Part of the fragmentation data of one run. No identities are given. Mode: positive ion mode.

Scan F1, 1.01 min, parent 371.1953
top (above 50% of base peak): 371.1955, 268.2648, 59.0633 | high (20-50%): 315.1315 | mid (5-20%): 203.1416, 185.1290, 175.0146, 157.1033, 145.1047, 133.0656, 119.0870 | low (below 5%): 311.1951, 170.1087, 88.1155

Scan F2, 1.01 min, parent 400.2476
top (above 50% of base peak): 400.2491, 88.1133 | high (20-50%): 233.1190, 133.0647 | mid (5-20%): 187.1110, 159.1174, 119.0870 | low (below 5%): 337.1884, 249.1136

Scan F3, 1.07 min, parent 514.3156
top (above 50% of base peak): 514.3153 | mid (5-20%): 415.2107, 119.0860, 100.1134 | low (below 5%): 497.2457, 456.2785, 281.1399, 135.0794, 83.0869

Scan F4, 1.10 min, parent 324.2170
top (above 50% of base peak): 324.2165, 279.1576, 149.0238 | mid (5-20%): 279.0937, 265.1408, 205.0851 | low (below 5%): 307.2593, 307.2297, 306.2466, 57.0724

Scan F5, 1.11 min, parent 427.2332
top (above 50% of base peak): 427.2357 | high (20-50%): 59.0640 | mid (5-20%): 383.1850, 367.2196, 119.0846 | low (below 5%): 409.3391, 409.2734, 392.2771, 374.2582, 356.2473, 344.9957, 298.9702, 273.0414, 262.9881, 262.9744, 134.0602, 105.0303, 88.1141

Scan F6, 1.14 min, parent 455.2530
top (above 50% of base peak): 455.2548, 59.0625 | low (below 5%): 119.0848

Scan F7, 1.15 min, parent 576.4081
top (above 50% of base peak): 576.4069 | high (20-50%): 559.3812 | mid (5-20%): 447.2595, 277.2165 | low (below 5%): 518.3178, 516.3106, 516.2579, 359.2127, 321.2428, 281.1613, 233.1874, 184.0725, 177.1104, 165.0903, 133.0845, 89.0597

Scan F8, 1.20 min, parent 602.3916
top (above 50% of base peak): 544.3380 | mid (5-20%): 602.3896, 526.3267, 184.0732

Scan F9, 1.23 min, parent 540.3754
top (above 50% of base peak): 482.3225 | high (20-50%): 540.3758 | mid (5-20%): 464.3102, 184.0738 | low (below 5%): 479.1805, 327.2126, 104.1078

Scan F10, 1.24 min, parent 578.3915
top (above 50% of base peak): 520.3389 | mid (5-20%): 578.3919, 502.3289, 184.0730

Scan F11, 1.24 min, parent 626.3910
top (above 50% of base peak): 568.3394 | mid (5-20%): 626.3923, 550.3307, 184.0729

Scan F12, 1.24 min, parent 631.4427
top (above 50% of base peak): 544.3378 | mid (5-20%): 526.3286, 184.0731

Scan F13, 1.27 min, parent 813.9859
top (above 50% of base peak): 813.9893, 566.3177, 542.3203 | high (20-50%): 483.2484 | mid (5-20%): 507.2458 | low (below 5%): 544.3500, 543.3254

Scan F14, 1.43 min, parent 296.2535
top (above 50% of base peak): 149.0232 | high (20-50%): 279.1595 | mid (5-20%): 279.2328, 279.1796, 254.1483, 240.0820, 236.1693, 221.1450, 205.0846, 195.1069, 184.0210, 170.0519, 166.0069, 127.0885, 125.0400, 88.0784, 84.0842, 59.0633

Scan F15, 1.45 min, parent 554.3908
top (above 50% of base peak): 496.3384 | high (20-50%): 184.0732 | mid (5-20%): 554.3906, 478.3284

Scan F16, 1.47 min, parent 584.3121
top (above 50% of base peak): 584.3085, 497.3437 | high (20-50%): 496.3391 | mid (5-20%): 525.2354, 524.3295, 421.2314, 184.0721 | low (below 5%): 479.3319

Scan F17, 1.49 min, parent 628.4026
top (above 50% of base peak): 570.3535 | high (20-50%): 628.3951 | mid (5-20%): 552.3425, 497.3436, 496.3422, 184.0725 | low (below 5%): 611.3450, 592.2475

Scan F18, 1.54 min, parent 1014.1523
top (above 50% of base peak): 1014.1494, 518.3206 | high (20-50%): 459.2458 | mid (5-20%): 519.3245

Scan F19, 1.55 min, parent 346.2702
top (above 50% of base peak): 329.0048 | high (20-50%): 302.0328, 284.0198, 252.9962, 214.0523, 98.9852 | mid (5-20%): 328.0161, 285.9912, 258.0379, 250.9975, 242.0103, 226.0105, 194.0265, 186.0553, 176.9894, 174.9917, 169.1063, 131.0844

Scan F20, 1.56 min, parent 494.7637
top (above 50% of base peak): 435.1603, 431.1843, 184.0730 | high (20-50%): 464.2601, 88.1128 | mid (5-20%): 494.7598, 86.0983

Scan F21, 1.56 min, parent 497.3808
top (above 50% of base peak): 479.3327, 184.0734 | high (20-50%): 185.0765, 104.1085 | mid (5-20%): 495.7590, 420.2580, 314.2777, 125.0005, 105.1115, 86.0983

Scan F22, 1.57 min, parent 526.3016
top (above 50% of base peak): 526.3026, 518.3219 | high (20-50%): 475.2194, 459.2461, 104.1087 | mid (5-20%): 509.4048, 466.1581, 327.2051, 262.0834, 203.0083, 186.0671, 133.0859, 88.1155 | low (below 5%): 341.3000, 341.1879

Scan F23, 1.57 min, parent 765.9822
top (above 50% of base peak): 518.3205 | high (20-50%): 765.9843, 459.2445

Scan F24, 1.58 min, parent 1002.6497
top (above 50% of base peak): 1002.6527 | mid (5-20%): 991.6684, 496.3380 | low (below 5%): 754.9908, 518.3220, 510.3562

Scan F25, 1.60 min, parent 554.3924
top (above 50% of base peak): 496.3384 | mid (5-20%): 554.3921, 478.3292, 184.0729

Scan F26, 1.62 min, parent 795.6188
top (above 50% of base peak): 795.6166, 496.3383 | low (below 5%): 519.3232, 518.3178, 478.3298, 184.0736

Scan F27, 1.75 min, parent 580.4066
top (above 50% of base peak): 522.3541 | mid (5-20%): 580.4068, 504.3452, 184.0730

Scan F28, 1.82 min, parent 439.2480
top (above 50% of base peak): 319.1947 | mid (5-20%): 439.2466, 379.2165

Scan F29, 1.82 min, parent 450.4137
top (above 50% of base peak): 450.4180, 88.1134 | high (20-50%): 433.1546 | mid (5-20%): 433.2019, 415.3112, 390.1514, 319.1970 | low (below 5%): 377.0851, 333.2712, 281.1542, 239.1634

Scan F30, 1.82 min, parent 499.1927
top (above 50% of base peak): 499.1976 | high (20-50%): 457.1483 | mid (5-20%): 481.3412, 439.1456, 392.7442, 379.1655, 319.1934, 186.0783, 184.0732 | low (below 5%): 484.3128, 457.1753, 439.1650, 384.2405, 379.2488, 372.9653, 325.2067, 119.0879, 113.0991

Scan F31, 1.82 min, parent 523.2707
top (above 50% of base peak): 505.3488, 184.0733 | high (20-50%): 185.0764, 104.1079 | mid (5-20%): 523.2645, 340.2927, 105.1111 | low (below 5%): 125.0007

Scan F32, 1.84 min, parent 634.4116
top (above 50% of base peak): 634.4045 | mid (5-20%): 184.0733 | low (below 5%): 632.4050, 617.2820, 617.1773, 581.4683, 572.1870, 533.3458, 524.2115, 467.1447, 316.2752

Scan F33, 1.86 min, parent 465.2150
top (above 50% of base peak): 331.1448, 235.1479 | high (20-50%): 237.1635, 220.1258 | mid (5-20%): 313.1378, 299.1208, 281.1084, 259.0135, 225.0675, 223.1516, 197.0735, 119.0855

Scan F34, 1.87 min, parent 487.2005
top (above 50% of base peak): 487.2006 | mid (5-20%): 353.1275, 219.0540 | low (below 5%): 157.0649, 149.1003

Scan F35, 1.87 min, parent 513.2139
top (above 50% of base peak): 457.1497 | high (20-50%): 513.2115

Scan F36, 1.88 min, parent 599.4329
top (above 50% of base peak): 599.4350, 319.1949 | mid (5-20%): 512.3616

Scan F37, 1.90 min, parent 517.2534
top (above 50% of base peak): 517.2570, 458.2916 | mid (5-20%): 457.2907, 414.2672, 328.2996, 161.0175, 119.0862, 104.1099 | low (below 5%): 397.1657, 327.2948, 86.0973

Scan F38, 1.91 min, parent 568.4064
top (above 50% of base peak): 510.3538 | mid (5-20%): 568.4062, 492.3426, 184.0736

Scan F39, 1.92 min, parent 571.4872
top (above 50% of base peak): 372.2304, 371.2269 | high (20-50%): 554.4335, 177.1117, 133.0862 | mid (5-20%): 512.2812, 178.1157, 134.0895, 89.0609 | low (below 5%): 513.3607, 221.1385

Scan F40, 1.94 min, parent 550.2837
top (above 50% of base peak): 533.2839, 491.2378 | high (20-50%): 184.0716, 119.0871, 104.1085 | mid (5-20%): 532.3625, 490.2377, 436.1739, 435.1674, 413.1899, 398.2063, 309.1342, 237.1621, 228.9995, 185.0761, 133.0627, 120.0876, 59.0641

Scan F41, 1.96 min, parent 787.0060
top (above 50% of base peak): 532.3358 | high (20-50%): 787.0081, 473.2605

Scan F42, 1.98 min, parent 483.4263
top (above 50% of base peak): 466.3814, 284.1790, 283.1755 | high (20-50%): 133.0854, 89.0609 | mid (5-20%): 178.1138, 177.1113, 134.0896 | low (below 5%): 239.1465, 90.0638

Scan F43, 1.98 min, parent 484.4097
top (above 50% of base peak): 484.4103 | high (20-50%): 285.1793, 284.1790 | mid (5-20%): 467.3833, 283.1743, 133.0858 | low (below 5%): 466.3801, 327.2849, 240.1527, 179.1183, 178.1176, 177.1099, 135.0901, 134.0873, 104.1071, 91.0642, 90.0652, 89.0603

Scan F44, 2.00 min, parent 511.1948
top (above 50% of base peak): 493.3472, 184.0730 | high (20-50%): 185.0759, 104.1076 | mid (5-20%): 511.1978, 455.1347, 328.2924, 124.9998, 105.1108 | low (below 5%): 86.0973

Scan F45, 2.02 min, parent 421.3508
top (above 50% of base peak): 421.3460, 239.1485 | high (20-50%): 256.9941 | mid (5-20%): 404.1532, 365.1282, 361.1771, 361.0148, 338.9589, 314.0184, 257.0155, 240.9851, 198.9669, 177.1114, 143.1569, 133.0895, 133.0811, 89.0633 | low (below 5%): 97.0797

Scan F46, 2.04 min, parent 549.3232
top (above 50% of base peak): 532.2775 | high (20-50%): 119.0861 | mid (5-20%): 489.2150, 412.1833, 398.2051, 377.0905, 264.1318, 263.1285, 133.0648, 120.0891 | low (below 5%): 397.2024

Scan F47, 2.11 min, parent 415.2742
top (above 50% of base peak): 295.1941 | high (20-50%): 415.2794 | mid (5-20%): 355.2195 | low (below 5%): 119.0868

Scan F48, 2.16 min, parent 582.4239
top (above 50% of base peak): 524.3695 | high (20-50%): 184.0724 | mid (5-20%): 582.4232

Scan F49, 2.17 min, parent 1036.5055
top (above 50% of base peak): 531.2717 | high (20-50%): 1036.5059, 548.2977 | low (below 5%): 397.1996

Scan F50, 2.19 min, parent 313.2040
top (above 50% of base peak): 295.1935 | high (20-50%): 149.0233, 91.0552 | mid (5-20%): 296.1929, 205.0868

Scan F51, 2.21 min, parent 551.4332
top (above 50% of base peak): 551.4321, 534.2820, 295.1942 | mid (5-20%): 120.0891, 119.0856 | low (below 5%): 184.0724

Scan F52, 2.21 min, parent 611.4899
top (above 50% of base peak): 551.4331, 295.1942 | high (20-50%): 524.3688 | mid (5-20%): 184.0729

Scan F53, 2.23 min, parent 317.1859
top (above 50% of base peak): 317.1870 | mid (5-20%): 256.9614, 197.0518, 196.9172 | low (below 5%): 300.2638, 300.2540, 300.1403, 299.1864, 276.1297, 259.2840, 151.0469, 136.9263, 136.9164, 95.0881, 59.0602

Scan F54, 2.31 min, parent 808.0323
top (above 50% of base peak): 546.3510 | high (20-50%): 808.0296, 487.2771

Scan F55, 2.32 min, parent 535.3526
top (above 50% of base peak): 535.3549, 524.3687 | high (20-50%): 487.2771 | mid (5-20%): 506.3595, 490.3105, 341.3029, 184.0730, 104.1074

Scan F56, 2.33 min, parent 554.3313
top (above 50% of base peak): 554.3340, 537.1939 | high (20-50%): 546.3520, 496.3385, 377.0899 | mid (5-20%): 503.2416, 487.2774, 433.1530, 321.0280, 184.0726, 104.1094 | low (below 5%): 536.3522, 503.2612, 481.1274, 371.0987, 203.0122, 162.9579, 147.0179

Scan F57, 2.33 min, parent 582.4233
top (above 50% of base peak): 524.3709 | mid (5-20%): 582.4245, 506.3608, 184.0739

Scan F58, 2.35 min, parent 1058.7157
top (above 50% of base peak): 1058.7157 | high (20-50%): 1047.7307 | mid (5-20%): 524.3696 | low (below 5%): 546.3536

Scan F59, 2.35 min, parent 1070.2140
top (above 50% of base peak): 1070.2120, 546.3519 | high (20-50%): 547.3558, 487.2761 | low (below 5%): 805.0251, 488.2803

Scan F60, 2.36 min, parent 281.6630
top (above 50% of base peak): 163.9612, 162.9451, 118.9210, 104.1072 | high (20-50%): 192.9521, 184.0833, 184.0724, 135.9241, 112.9980, 112.9900, 86.1077, 86.0982, 56.9717 | mid (5-20%): 166.0607, 69.0729, 58.0716

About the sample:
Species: Rattus norvegicus
Material: plasma
Treatment: untrained control
Time: 4 week of age
Strain: high capacity runner (HCR)
Sex: Male
Method: RP LC-QTOF
Data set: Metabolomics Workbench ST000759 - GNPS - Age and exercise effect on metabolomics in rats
